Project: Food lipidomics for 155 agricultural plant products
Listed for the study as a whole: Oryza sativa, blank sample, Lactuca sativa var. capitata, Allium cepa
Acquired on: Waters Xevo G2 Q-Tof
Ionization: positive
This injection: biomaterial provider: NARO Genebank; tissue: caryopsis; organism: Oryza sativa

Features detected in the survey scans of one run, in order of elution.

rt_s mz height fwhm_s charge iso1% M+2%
393 246.168 7.2e2 2 - - -
393 744.586 5.9e2 5 - - -
394 251.184 1.7e3 11 - - -
394 427.372 1.5e3 11 - - -
394 668.623 1.2e3 2 - - -
394 269.250 8.1e2 3 - - -
394 153.092 7.1e2 3 - - -
394 652.665 6.7e2 2 - - -
394 928.756 1.7e3 5 1 68 40
394 211.132 1.3e3 9 - - -
394 413.265 8.1e2 3 - - -
394 714.681 1.2e3 2 - - -
394 111.082 1.1e3 2 - - -
394 151.096 1.1e3 2 - - -
394 932.777 8.7e2 3 - - -
394 229.199 7.3e2 3 - - -
394 116.106 7.1e2 3 - - -
394 211.098 6.3e2 2 - - -
394 187.096 5.9e2 3 - - -
395 103.112 1.4e3 1 - - -
395 285.167 7.5e2 4 - - -
395 223.133 8.0e2 2 - - -
395 171.106 6.5e2 7 - - -
395 139.076 5.9e2 2 - - -
395 193.144 1.2e3 4 - - -
395 908.786 7.1e2 5 - - -
395 517.290 6.8e2 3 - - -
395 837.674 6.8e2 2 - - -
395 185.083 6.2e2 6 - - -
395 245.132 6.2e2 3 - - -
396 909.744 9.8e2 2 1 20 -
396 718.687 8.1e2 4 - - -
396 428.377 6.3e2 4 - - -
396 267.152 1.1e3 3 - - -
396 436.344 6.3e2 4 - - -
396 420.320 1.5e3 26 - - -
396 904.753 7.6e2 5 - - -
396 255.123 6.1e2 2 - - -
396 144.982 6.0e2 2 - - -
397 886.739 1.3e3 2 1 50 -
397 914.762 1.1e3 2 - - -
397 673.572 1.1e3 4 - - -
397 905.750 9.4e2 3 - - -
397 237.168 8.9e2 8 - - -
397 928.765 8.3e2 3 - - -
397 213.147 8.1e2 3 - - -
397 932.781 7.7e2 3 - - -
397 225.146 6.5e2 3 - - -
397 399.346 1.3e3 5 - - -
397 834.231 8.2e2 5 - - -
397 954.793 8.1e2 7 - - -
397 241.145 7.1e2 4 - - -
398 137.094 8.4e2 2 - - -
398 213.115 8.4e2 4 - - -
398 935.806 8.0e2 3 - - -
398 139.052 6.7e2 4 - - -
398 318.190 6.0e2 6 - - -
398 887.756 1.0e3 3 - - -
398 309.226 8.3e2 3 - - -
398 420.312 8.0e2 3 - - -
398 229.144 7.9e2 4 - - -
398 421.323 7.1e2 3 - - -
398 517.295 6.5e2 6 - - -
398 1029.759 1.5e3 5 - - -
398 288.180 7.7e2 3 - - -
398 918.718 7.5e2 5 - - -
398 127.111 6.0e2 1 - - -
398 915.754 8.8e2 2 - - -
398 119.090 6.2e2 8 - - -
398 209.111 6.1e2 3 - - -
399 251.188 1.5e3 2 - - -
399 832.241 7.9e2 5 - - -
399 449.338 6.6e2 5 - - -
399 251.125 6.3e2 2 - - -
399 207.157 6.0e2 2 - - -
399 171.148 1.7e3 5 - - -
399 835.232 6.4e2 3 - - -
399 427.374 1.6e3 6 - - -
399 213.113 7.0e2 3 - - -
399 213.151 6.6e2 2 - - -
399 239.159 6.6e2 3 - - -
399 199.172 6.4e2 3 - - -
400 953.781 1.2e3 4 - - -
400 422.331 8.1e2 2 - - -
400 877.740 7.5e2 3 - - -
400 225.113 7.2e2 3 - - -
400 197.116 6.4e2 3 - - -
400 919.735 6.3e2 3 - - -
400 886.753 1.1e3 3 - - -
400 193.145 6.7e2 1 - - -
400 129.099 6.0e2 3 - - -
401 420.324 1.1e3 3 - - -
401 123.930 6.4e2 2 - - -
401 209.121 6.3e2 2 - - -
401 103.112 9.5e2 10 - - -
401 420.313 1.2e3 2 - - -
401 695.670 9.0e2 5 - - -
401 413.256 8.4e2 4 - - -
401 213.111 6.6e2 3 - - -
401 185.081 6.2e2 2 - - -
